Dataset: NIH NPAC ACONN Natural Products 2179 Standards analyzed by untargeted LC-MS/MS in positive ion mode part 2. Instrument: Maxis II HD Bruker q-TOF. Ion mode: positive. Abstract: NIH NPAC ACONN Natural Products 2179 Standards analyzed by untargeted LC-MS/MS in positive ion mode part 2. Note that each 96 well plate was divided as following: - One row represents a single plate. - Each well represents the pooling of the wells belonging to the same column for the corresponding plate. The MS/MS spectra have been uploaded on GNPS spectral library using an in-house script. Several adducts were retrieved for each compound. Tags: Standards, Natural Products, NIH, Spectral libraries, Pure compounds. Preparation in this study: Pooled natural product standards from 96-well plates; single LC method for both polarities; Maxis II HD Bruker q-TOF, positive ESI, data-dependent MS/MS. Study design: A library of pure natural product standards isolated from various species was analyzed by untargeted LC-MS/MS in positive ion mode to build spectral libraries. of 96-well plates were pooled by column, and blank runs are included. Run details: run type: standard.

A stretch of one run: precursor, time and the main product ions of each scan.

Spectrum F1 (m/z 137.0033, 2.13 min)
73.978, Intensität 0.04
74.965, Intensität 0.04
75.076, Intensität 0.04
77.988, Intensität 0.23
79.016, Intensität 0.04
82.868, Intensität 0.04
86.001, Intensität 0.39
86.993, Intensität 0.55
87.917, Intensität 0.04
87.934, Intensität 0.03
95.009, Intensität 1.00
95.998, Intensität 0.46
97.001, Intensität 0.08
102.947, Intensität 0.04
104.014, Intensität 0.56
108.015, Intensität 0.03
116.005, Intensität 0.20
125.011, Intensität 0.09

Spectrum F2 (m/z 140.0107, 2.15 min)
78.996, Intensität 0.45
80.026, Intensität 0.13
86.003, Intensität 0.12
87.999, Intensität 0.15
93.979, Intensität 0.09
97.007, Intensität 1.00
99.002, Intensität 0.90
104.994, Intensität 0.08
106.956, Intensität 0.10
106.997, Intensität 0.08
108.994, Intensität 0.10
110.010, Intensität 0.13
111.006, Intensität 0.25
122.955, Intensität 0.14
124.965, Intensität 0.79
125.005, Intensität 0.20
125.973, Intensität 0.12
127.956, Intensität 0.09

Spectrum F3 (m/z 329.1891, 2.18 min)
117.070, Intensität 0.03
121.066, Intensität 0.08
136.078, Intensität 0.09
143.075, Intensität 0.04
144.082, Intensität 1.00
145.085, Intensität 0.14
168.082, Intensität 0.05
169.077, Intensität 0.06
170.099, Intensität 0.03
182.091, Intensität 0.04
186.080, Intensität 0.03
186.116, Intensität 0.04
210.107, Intensität 0.03
252.133, Intensität 0.05
282.148, Intensität 0.03
311.179, Intensität 0.06
312.184, Intensität 0.07
329.188, Intensität 0.69

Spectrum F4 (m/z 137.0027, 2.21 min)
76.999, Intensität 0.07
77.987, Intensität 0.22
78.987, Intensität 0.03
79.022, Intensität 0.05
86.005, Intensität 0.09
86.992, Intensität 0.74
95.009, Intensität 1.00
95.999, Intensität 0.68
97.004, Intensität 0.07
102.950, Intensität 0.04
104.013, Intensität 0.39
105.005, Intensität 0.04
116.007, Intensität 0.22
125.013, Intensität 0.07

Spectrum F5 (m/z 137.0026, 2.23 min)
76.997, Intensität 0.11
77.986, Intensität 0.27
79.021, Intensität 0.04
85.909, Intensität 0.03
86.003, Intensität 0.36
86.031, Intensität 0.03
86.935, Intensität 0.03
86.992, Intensität 0.87
87.998, Intensität 0.05
89.998, Intensität 0.03
95.009, Intensität 1.00
95.133, Intensität 0.04
95.999, Intensität 0.65
96.998, Intensität 0.08
104.014, Intensität 0.42
109.991, Intensität 0.11
116.006, Intensität 0.11
118.993, Intensität 0.03

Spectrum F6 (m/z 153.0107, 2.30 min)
74.930, Intensität 0.07
78.996, Intensität 0.22
79.020, Intensität 0.15
90.946, Intensität 0.06
90.979, Intensität 0.10
97.008, Intensität 1.00
101.013, Intensität 0.13
104.958, Intensität 0.06
104.995, Intensität 0.27
110.020, Intensität 0.23
111.019, Intensität 0.06
118.017, Intensität 0.14
122.975, Intensität 0.07
123.011, Intensität 0.15
140.981, Intensität 0.25
141.017, Intensität 0.29
142.996, Intensität 0.06
150.965, Intensität 0.06

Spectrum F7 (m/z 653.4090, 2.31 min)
153.012, Intensität 0.03
309.097, Intensität 0.05
327.107, Intensität 0.31
327.207, Intensität 1.00
328.114, Intensität 0.04
328.212, Intensität 0.18
345.120, Intensität 0.05

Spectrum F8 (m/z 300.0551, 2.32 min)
79.020, Intensität 1.00
86.004, Intensität 0.43
95.009, Intensität 0.42
104.013, Intensität 0.39
110.975, Intensität 0.14
116.006, Intensität 0.64
116.997, Intensität 0.13
125.012, Intensität 0.43
134.978, Intensität 0.41
146.007, Intensität 0.41
171.000, Intensität 0.17
185.050, Intensität 0.36
203.058, Intensität 0.47
205.058, Intensität 0.16
221.069, Intensität 0.57
257.105, Intensität 0.39
263.064, Intensität 0.33
281.080, Intensität 0.15

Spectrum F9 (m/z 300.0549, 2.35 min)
79.020, Intensität 0.88
84.959, Intensität 0.35
95.009, Intensität 0.95
104.015, Intensität 0.58
107.001, Intensität 0.31
116.007, Intensität 1.00
116.065, Intensität 0.24
124.985, Intensität 0.20
125.010, Intensität 0.38
146.010, Intensität 0.24
152.988, Intensität 0.18
157.019, Intensität 0.23
167.038, Intensität 0.27
185.048, Intensität 0.27
203.058, Intensität 0.74
221.073, Intensität 0.55
263.068, Intensität 0.36
283.083, Intensität 0.25

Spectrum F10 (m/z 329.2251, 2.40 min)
132.079, Intensität 0.02
136.114, Intensität 0.02
144.081, Intensität 0.17
145.087, Intensität 0.03
157.090, Intensität 0.02
158.098, Intensität 0.14
159.094, Intensität 0.03
170.098, Intensität 0.03
172.113, Intensität 0.02
174.092, Intensität 0.02
182.097, Intensität 0.04
183.103, Intensität 0.03
196.107, Intensität 0.03
208.113, Intensität 0.03
268.173, Intensität 0.02
311.211, Intensität 0.03
312.197, Intensität 0.03
329.223, Intensität 1.00

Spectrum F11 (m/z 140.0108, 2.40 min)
78.999, Intensität 0.24
80.992, Intensität 0.16
85.967, Intensität 0.11
97.008, Intensität 1.00
99.003, Intensität 0.76
101.960, Intensität 0.11
103.994, Intensität 0.11
110.009, Intensität 0.44
116.996, Intensität 0.10
117.014, Intensität 0.32
119.010, Intensität 0.11
124.964, Intensität 0.86
125.001, Intensität 0.19
125.967, Intensität 0.16
127.964, Intensität 0.10
132.994, Intensität 0.11
134.965, Intensität 0.17
137.949, Intensität 0.12

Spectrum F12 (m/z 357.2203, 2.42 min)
144.082, Intensität 0.25
158.097, Intensität 0.41
167.073, Intensität 0.12
170.097, Intensität 0.10
182.098, Intensität 0.25
183.096, Intensität 0.13
194.096, Intensität 0.11
208.113, Intensität 0.24
209.113, Intensität 0.12
210.127, Intensität 0.09
220.112, Intensität 0.10
236.107, Intensität 0.13
280.171, Intensität 0.15
307.181, Intensität 0.16
308.165, Intensität 0.52
325.191, Intensität 0.30
340.190, Intensität 0.09
357.218, Intensität 1.00
